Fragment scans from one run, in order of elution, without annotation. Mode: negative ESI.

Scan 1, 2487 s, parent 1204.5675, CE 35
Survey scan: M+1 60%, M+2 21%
897.469: 3
941.502: 26
956.378: 3
967.552: 3
985.451: 65
1000.481: 4
1042.523: 5
1046.544: 7
1072.638: 4
1090.610: 16
1112.481: 23
1113.561: 4
1116.631: 10
1126.579: 6
1130.625: 16
1139.571: 5
1140.564: 9
1142.557: 16
1143.534: 13
1152.522: 7
1156.485: 59
1157.519: 24
1160.626: 100
1168.464: 3
1169.500: 7
1170.483: 24
1174.528: 76
1186.508: 35
1187.604: 55

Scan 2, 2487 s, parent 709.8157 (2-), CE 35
657.228: 4
663.865: 4
666.139: 22
673.211: 3
678.944: 10
679.552: 13
686.096: 7
688.130: 100
688.945: 8
692.203: 4
695.105: 4
701.139: 4

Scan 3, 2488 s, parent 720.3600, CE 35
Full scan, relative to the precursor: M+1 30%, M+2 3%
238.168: 36
349.313: 9
350.363: 6
369.316: 100
478.418: 4
482.398: 7
511.162: 5
545.330: 7
589.337: 72
598.222: 3
612.525: 7
623.828: 3
637.369: 3
645.876: 6
646.769: 6
654.878: 30
655.705: 11
658.402: 5
661.876: 4
676.745: 5
683.938: 5
686.787: 11
687.538: 3
688.545: 18
689.621: 5
695.653: 31
698.726: 16
701.801: 31
702.416: 73
703.508: 3
704.604: 30
705.523: 4
710.467: 24
711.067: 10

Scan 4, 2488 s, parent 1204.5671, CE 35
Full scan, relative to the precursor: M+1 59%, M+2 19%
830.391: 4
897.503: 6
941.509: 30
967.462: 4
985.438: 67
1000.436: 5
1042.473: 6
1046.523: 8
1068.515: 3
1072.583: 4
1090.524: 13
1112.514: 19
1113.589: 5
1116.596: 16
1125.679: 3
1126.575: 7
1130.651: 12
1139.475: 6
1140.552: 8
1142.531: 23
1143.575: 13
1152.447: 5
1156.458: 64
1157.626: 29
1160.538: 100
1169.673: 13
1170.585: 20
1174.532: 87
1186.548: 42
1187.474: 67

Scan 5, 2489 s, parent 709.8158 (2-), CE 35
657.562: 3
664.060: 8
666.120: 21
679.133: 24
686.081: 6
688.104: 100
695.100: 3

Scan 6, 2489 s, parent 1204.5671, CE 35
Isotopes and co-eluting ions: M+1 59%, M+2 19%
897.493: 5
941.481: 27
942.541: 12
967.501: 5
985.449: 66
986.453: 20
1072.612: 5
1090.533: 14
1091.609: 8
1108.491: 5
1112.532: 17
1113.495: 14
1116.583: 10
1126.526: 8
1130.511: 15
1131.473: 8
1139.542: 7
1140.551: 10
1142.574: 16
1143.586: 22
1144.556: 6
1152.613: 5
1156.488: 64
1157.510: 49
1158.446: 12
1160.553: 100
1161.543: 50
1168.511: 5
1169.565: 10
1170.455: 28
1171.559: 11
1174.559: 86
1175.533: 30
1186.565: 39
1187.512: 73
1188.600: 28

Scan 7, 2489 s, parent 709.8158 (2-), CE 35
657.233: 5
664.149: 7
666.157: 21
673.006: 3
679.173: 24
679.945: 3
686.173: 8
688.138: 100
688.958: 10
692.172: 4
700.977: 4

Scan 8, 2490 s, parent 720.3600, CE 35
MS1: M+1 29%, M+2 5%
238.056: 28
258.194: 4
349.218: 7
350.303: 6
369.259: 100
418.457: 3
478.389: 6
482.309: 6
511.122: 4
545.349: 6
589.320: 61
598.475: 4
612.530: 8
645.856: 9
646.843: 5
655.093: 37
656.006: 4
658.507: 4
661.992: 3
686.991: 7
688.644: 13
689.819: 4
695.579: 25
698.445: 4
699.111: 3
701.657: 12
702.333: 88
704.549: 23
705.397: 3
710.628: 34

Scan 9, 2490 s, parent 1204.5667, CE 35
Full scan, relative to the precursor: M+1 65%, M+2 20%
830.439: 4
897.664: 5
941.589: 28
967.415: 4
985.432: 62
1000.519: 4
1042.568: 4
1046.571: 6
1090.526: 16
1112.506: 22
1113.585: 4
1116.527: 11
1126.521: 5
1130.619: 20
1139.544: 9
1140.557: 9
1142.580: 18
1143.534: 13
1152.484: 6
1156.509: 56
1157.501: 25
1160.533: 100
1168.410: 4
1169.653: 8
1170.529: 22
1174.523: 81
1186.540: 30
1187.585: 57

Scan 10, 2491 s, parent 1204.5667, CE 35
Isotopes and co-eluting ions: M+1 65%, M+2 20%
941.481: 27
942.601: 15
967.592: 6
985.454: 73
986.433: 23
1000.279: 6
1046.578: 6
1072.499: 6
1090.573: 17
1091.550: 6
1112.482: 20
1113.539: 14
1116.543: 14
1117.663: 6
1126.482: 7
1130.528: 16
1131.502: 7
1139.571: 8
1140.600: 9
1142.537: 13
1143.540: 22
1144.616: 9
1152.459: 8
1156.482: 62
1157.545: 49
1158.665: 10
1160.576: 100
1161.560: 45
1169.827: 14
1170.559: 22
1171.636: 11
1174.545: 80
1175.606: 33
1186.546: 36
1187.569: 77
1188.582: 23

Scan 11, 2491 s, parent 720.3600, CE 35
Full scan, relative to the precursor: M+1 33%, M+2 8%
238.166: 32
258.122: 5
349.235: 7
369.213: 100
478.408: 6
482.390: 6
511.305: 4
545.439: 6
589.330: 72
612.693: 3
631.117: 4
637.639: 3
640.078: 5
646.131: 9
655.109: 29
687.559: 4
688.588: 14
689.635: 3
695.507: 21
698.366: 3
699.034: 4
702.337: 72
703.092: 5
704.645: 16
710.582: 41

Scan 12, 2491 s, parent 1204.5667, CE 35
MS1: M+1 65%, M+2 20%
941.421: 5
942.459: 27
943.519: 6
968.586: 5
985.525: 12
986.517: 58
987.519: 19
1091.508: 15
1113.517: 21
1114.538: 12
1117.604: 13
1126.216: 7
1127.527: 7
1131.712: 10
1132.645: 4
1140.505: 10
1141.436: 9
1142.545: 5
1143.598: 16
1144.488: 20
1145.550: 5
1153.588: 5
1156.903: 8
1157.524: 65
1158.554: 47
1159.477: 7
1161.497: 100
1162.558: 35
1170.501: 7
1171.542: 31
1172.530: 6
1175.501: 88
1176.535: 23
1187.455: 39
1188.555: 89
1189.536: 24

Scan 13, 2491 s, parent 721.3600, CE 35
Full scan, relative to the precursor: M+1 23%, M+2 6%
238.057: 30
239.137: 4
258.029: 4
349.257: 7
350.327: 6
369.243: 100
370.243: 14
478.311: 5
482.448: 5
545.379: 6
589.362: 59
590.381: 15
699.003: 10
702.426: 56
703.405: 17
705.547: 3
711.591: 3

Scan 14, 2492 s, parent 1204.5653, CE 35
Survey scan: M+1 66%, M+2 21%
897.588: 7
941.433: 25
942.480: 10
985.448: 70
986.461: 31
1042.495: 5
1046.571: 7
1072.328: 5
1090.600: 18
1091.514: 8
1095.431: 6
1112.447: 16
1113.469: 15
1116.568: 8
1117.562: 7
1126.535: 9
1130.542: 18
1131.583: 8
1139.953: 5
1140.639: 8
1142.593: 18
1143.576: 21
1152.499: 7
1156.477: 65
1157.543: 54
1158.588: 15
1160.585: 100
1161.612: 50
1169.828: 12
1170.594: 19
1171.560: 10
1174.540: 87
1175.616: 39
1186.405: 39
1187.511: 86
1188.499: 29

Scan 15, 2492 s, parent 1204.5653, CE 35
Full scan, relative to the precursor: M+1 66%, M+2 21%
941.750: 5
942.560: 20
943.462: 7
985.565: 16
986.500: 52
987.493: 14
1043.534: 6
1047.571: 6
1073.592: 4
1091.527: 15
1092.609: 6
1113.583: 17
1114.485: 9
1117.540: 12
1126.836: 4
1127.493: 4
1131.608: 16
1140.458: 10
1141.545: 13
1142.611: 4
1143.649: 17
1144.564: 18
1153.540: 6
1157.523: 71
1158.501: 42
1159.640: 6
1161.481: 100
1162.628: 27
1170.675: 8
1171.544: 19
1172.651: 8
1175.528: 81
1176.528: 18
1187.558: 45
1188.552: 76
1189.486: 18

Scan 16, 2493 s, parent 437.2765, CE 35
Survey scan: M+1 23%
183.118: 11
209.161: 13
227.102: 100
324.248: 3

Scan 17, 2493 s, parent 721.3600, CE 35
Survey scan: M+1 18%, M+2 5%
238.048: 36
258.194: 3
349.311: 6
350.344: 6
369.250: 100
370.222: 16
478.273: 7
482.351: 7
545.414: 5
589.380: 64
590.354: 13
658.459: 3
699.028: 7
702.380: 57
703.414: 22
711.572: 4

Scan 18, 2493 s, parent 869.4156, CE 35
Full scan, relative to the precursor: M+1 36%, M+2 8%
525.323: 10
625.395: 10
723.475: 8
851.469: 100

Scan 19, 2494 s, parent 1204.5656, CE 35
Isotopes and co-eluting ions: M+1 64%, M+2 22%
941.705: 6
942.535: 20
943.538: 5
968.521: 4
985.567: 11
986.482: 64
987.514: 14
1001.452: 4
1043.569: 5
1073.504: 5
1091.552: 16
1113.566: 20
1114.550: 9
1117.463: 12
1127.416: 6
1131.480: 15
1140.556: 7
1141.529: 9
1143.602: 16
1144.546: 18
1145.501: 7
1153.388: 5
1157.473: 69
1158.519: 43
1159.596: 7
1161.540: 100
1162.514: 27
1169.681: 4
1170.656: 12
1171.564: 25
1172.639: 5
1175.535: 92
1176.534: 19
1187.481: 41
1188.516: 81
1189.555: 21

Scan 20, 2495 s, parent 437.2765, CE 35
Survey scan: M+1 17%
183.194: 11
209.116: 12
227.098: 100
324.318: 6

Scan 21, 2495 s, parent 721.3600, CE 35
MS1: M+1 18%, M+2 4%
238.056: 28
239.065: 4
258.093: 4
349.219: 5
350.211: 4
369.266: 100
370.367: 16
478.388: 5
482.415: 4
545.387: 5
589.314: 52
590.342: 16
699.220: 5
702.409: 50
703.483: 19

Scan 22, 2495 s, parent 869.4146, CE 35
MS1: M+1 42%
525.299: 8
607.442: 3
625.424: 8
723.295: 8
851.412: 100

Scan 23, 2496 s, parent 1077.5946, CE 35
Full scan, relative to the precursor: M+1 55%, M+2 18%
990.610: 16
991.676: 15
1033.841: 10
1034.613: 100
1035.579: 99

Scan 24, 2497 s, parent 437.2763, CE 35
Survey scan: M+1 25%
183.214: 11
209.202: 12
227.126: 100
324.339: 4

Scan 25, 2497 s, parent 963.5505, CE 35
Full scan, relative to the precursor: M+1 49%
875.630: 14
919.557: 100

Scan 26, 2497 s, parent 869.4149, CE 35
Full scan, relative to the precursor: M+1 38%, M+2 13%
525.382: 10
607.447: 3
625.310: 13
723.330: 9
850.943: 10
851.556: 100

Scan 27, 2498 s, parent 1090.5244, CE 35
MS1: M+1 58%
941.489: 3
954.500: 5
980.559: 4
984.457: 6
992.369: 3
998.465: 23
1002.577: 18
1024.522: 4
1028.582: 20
1042.452: 36
1046.495: 100
1072.565: 20

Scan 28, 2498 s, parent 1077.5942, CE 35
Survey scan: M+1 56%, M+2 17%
990.630: 14
991.710: 13
1034.535: 100
1035.588: 94

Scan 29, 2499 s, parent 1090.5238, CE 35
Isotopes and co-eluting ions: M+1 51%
941.595: 3
954.541: 4
980.452: 6
984.480: 5
985.521: 3
992.534: 3
998.513: 23
1002.542: 18
1010.566: 3
1024.481: 6
1028.553: 22
1042.476: 36
1046.492: 100
1072.442: 25

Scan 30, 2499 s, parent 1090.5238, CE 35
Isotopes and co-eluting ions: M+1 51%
842.399: 3
886.446: 4
955.548: 3
980.490: 5
981.541: 4
984.513: 4
985.484: 7
992.415: 3
998.518: 20
999.627: 16
1002.553: 14
1003.580: 12
1024.535: 5
1025.628: 4
1028.515: 20
1029.505: 17
1042.476: 35
1043.574: 24
1046.492: 100
1047.522: 73
1072.448: 27
1073.534: 19

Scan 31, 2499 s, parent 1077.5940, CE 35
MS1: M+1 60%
989.625: 16
990.604: 9
1033.610: 100
1034.542: 62

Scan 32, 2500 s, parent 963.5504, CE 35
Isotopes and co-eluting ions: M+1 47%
875.679: 14
919.554: 100

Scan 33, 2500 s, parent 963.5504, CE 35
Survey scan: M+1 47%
875.591: 11
876.672: 9
919.623: 100
920.544: 65

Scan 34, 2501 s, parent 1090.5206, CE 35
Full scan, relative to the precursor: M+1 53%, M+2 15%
941.549: 4
954.642: 4
980.545: 6
984.488: 4
985.474: 4
992.512: 3
998.515: 22
1002.614: 18
1010.582: 3
1024.577: 5
1028.574: 22
1042.482: 35
1046.539: 100
1072.549: 24

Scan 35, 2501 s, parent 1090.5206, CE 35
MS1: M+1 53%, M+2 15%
886.448: 3
954.551: 4
980.520: 4
984.533: 4
985.513: 6
992.493: 3
998.518: 17
999.546: 12
1002.564: 15
1003.502: 10
1024.544: 4
1028.500: 20
1029.511: 12
1042.468: 40
1043.456: 19
1046.521: 100
1047.613: 54
1072.484: 26
1073.498: 13

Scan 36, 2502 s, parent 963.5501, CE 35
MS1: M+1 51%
875.667: 13
919.555: 100

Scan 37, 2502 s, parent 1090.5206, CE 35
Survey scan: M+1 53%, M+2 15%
955.542: 4
981.473: 4
985.565: 3
986.524: 4
999.531: 19
1000.511: 7
1003.547: 12
1004.557: 5
1025.537: 5
1029.572: 17
1030.490: 7
1043.490: 40
1044.478: 13
1047.505: 100
1048.502: 36
1073.483: 28
1074.586: 10

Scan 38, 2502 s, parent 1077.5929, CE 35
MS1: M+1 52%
989.630: 15
990.639: 8
1033.637: 100
1034.577: 43

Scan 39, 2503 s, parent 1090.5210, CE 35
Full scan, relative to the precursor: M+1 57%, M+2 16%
842.545: 3
954.453: 3
980.486: 5
981.582: 3
984.702: 4
985.553: 7
998.528: 21
999.504: 12
1002.569: 14
1003.513: 10
1024.476: 5
1028.515: 20
1029.621: 13
1042.489: 34
1043.487: 22
1046.544: 100
1047.575: 56
1072.536: 28
1073.515: 15

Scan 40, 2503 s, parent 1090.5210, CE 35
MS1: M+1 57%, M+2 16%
942.584: 3
955.516: 5
981.531: 5
982.543: 3
985.429: 5
986.478: 7
998.926: 3
999.528: 14
1000.555: 14
1003.576: 13
1004.553: 11
1025.578: 4
1029.521: 19
1030.610: 14
1043.411: 40
1044.607: 22
1047.458: 100
1048.501: 62
1073.481: 27
1074.477: 17

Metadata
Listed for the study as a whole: food metagenome, blank sample
MS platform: LTQ-FT (Thermo Fisher Scientific)
This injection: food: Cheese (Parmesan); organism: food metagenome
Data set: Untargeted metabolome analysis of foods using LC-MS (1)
